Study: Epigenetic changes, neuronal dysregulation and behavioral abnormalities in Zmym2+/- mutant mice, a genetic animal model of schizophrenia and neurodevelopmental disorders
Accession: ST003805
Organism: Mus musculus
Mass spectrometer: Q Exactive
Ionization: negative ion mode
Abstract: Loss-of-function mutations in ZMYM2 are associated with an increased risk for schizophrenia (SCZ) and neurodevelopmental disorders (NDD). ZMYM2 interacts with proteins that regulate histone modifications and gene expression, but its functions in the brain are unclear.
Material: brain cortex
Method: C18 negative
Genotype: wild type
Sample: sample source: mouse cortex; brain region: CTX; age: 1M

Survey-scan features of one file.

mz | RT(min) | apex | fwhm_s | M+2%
492.931 | 0.86 | 4.5e5 | 4 | -
511.022 | 0.86 | 4.4e5 | 4 | -
185.012 | 0.86 | 4.4e5 | 4 | -
163.986 | 0.86 | 4.1e5 | 5 | -
129.472 | 0.86 | 2.6e5 | 5 | -
204.999 | 0.86 | 2.6e5 | 2 | -
560.139 | 0.86 | 2.0e6 | 5 | -
560.078 | 0.86 | 1.5e6 | 5 | -
307.007 | 0.86 | 1.5e6 | 6 | -
462.921 | 0.86 | 1.2e6 | 3 | -
617.028 | 0.86 | 1.1e6 | 4 | -
541.033 | 0.86 | 1.0e6 | 4 | -
526.996 | 0.86 | 9.3e5 | 5 | -
801.818 | 0.86 | 9.2e5 | 4 | -
174.057 | 0.86 | 8.5e5 | 2 | -
431.036 | 0.86 | 7.6e5 | 4 | -
586.852 | 0.86 | 6.8e5 | 3 | -
569.130 | 0.86 | 6.7e5 | 3 | -
608.834 | 0.86 | 6.7e5 | 6 | -
400.013 | 0.86 | 6.0e5 | 6 | -
522.941 | 0.86 | 5.7e5 | 3 | -
279.039 | 0.86 | 5.5e5 | 3 | -
174.021 | 0.86 | 5.5e5 | 5 | -
436.965 | 0.86 | 5.5e5 | 3 | -
608.999 | 0.86 | 5.3e5 | 9 | -
715.005 | 0.86 | 5.2e5 | 3 | -
439.049 | 0.86 | 5.0e5 | 3 | -
294.927 | 0.86 | 4.6e5 | 4 | -
533.067 | 0.86 | 4.5e5 | 4 | -
320.977 | 0.86 | 4.4e5 | 10 | -
666.104 | 0.86 | 3.9e5 | 3 | -
182.977 | 0.86 | 3.6e5 | 6 | -
174.946 | 0.86 | 3.1e5 | 2 | -
779.082 | 0.86 | 3.0e5 | 2 | -
349.021 | 0.86 | 2.9e5 | 2 | -
639.009 | 0.87 | 9.1e5 | 5 | -
688.876 | 0.87 | 8.9e5 | 4 | -
609.869 | 0.87 | 8.3e5 | 4 | -
639.764 | 0.87 | 8.1e5 | 6 | -
174.028 | 0.87 | 7.3e5 | 4 | -
